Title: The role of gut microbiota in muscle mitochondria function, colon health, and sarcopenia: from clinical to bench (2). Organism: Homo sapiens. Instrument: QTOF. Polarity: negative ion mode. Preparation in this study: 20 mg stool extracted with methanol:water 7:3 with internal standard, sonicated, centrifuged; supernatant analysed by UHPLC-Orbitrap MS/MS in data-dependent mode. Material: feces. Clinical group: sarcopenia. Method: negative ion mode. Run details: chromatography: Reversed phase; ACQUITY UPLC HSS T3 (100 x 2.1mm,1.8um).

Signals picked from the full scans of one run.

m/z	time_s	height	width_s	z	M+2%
399.007	53	3.9e2	2	-	-
254.998	53	3.3e2	2	-	-
322.078	53	3.1e2	2	-	-
397.008	54	1.0e3	3	-	-
301.026	54	1.0e3	3	-	-
320.990	54	1.0e3	2	-	-
485.047	54	9.9e2	2	-	-
178.978	54	9.3e2	3	-	-
220.995	54	5.9e2	4	-	-
303.024	54	5.2e2	2	-	-
398.010	54	5.0e2	2	-	-
306.033	54	4.9e2	4	-	-
331.968	54	4.9e2	4	-	-
290.054	54	3.3e2	2	-	-
338.056	54	3.3e2	3	-	-
305.998	54	3.1e2	3	-	-
532.980	54	1.1e3	2	-	-
364.963	54	9.0e2	3	-	-
504.000	54	8.7e2	2	-	-
304.001	54	7.7e2	3	-	-
321.966	54	7.4e2	3	-	-
130.943	54	7.3e2	13	-	-
350.946	54	7.3e2	3	-	-
194.956	54	6.7e2	5	-	-
441.017	54	6.7e2	3	-	-
274.061	54	6.6e2	6	-	-
179.955	54	6.5e2	5	-	-
299.005	54	6.1e2	4	-	-
456.993	54	5.8e2	3	-	-
336.968	54	5.2e2	3	-	-
519.977	54	4.8e2	2	-	-
599.004	54	4.6e2	2	-	-
323.964	54	4.5e2	2	-	-
148.969	54	4.3e2	5	-	-
302.027	54	4.3e2	2	-	-
443.991	54	4.2e2	2	-	-
337.944	54	4.0e2	2	-	-
336.940	54	3.8e2	3	-	-
222.952	55	7.7e2	7	-	-
267.943	55	7.3e2	6	-	-
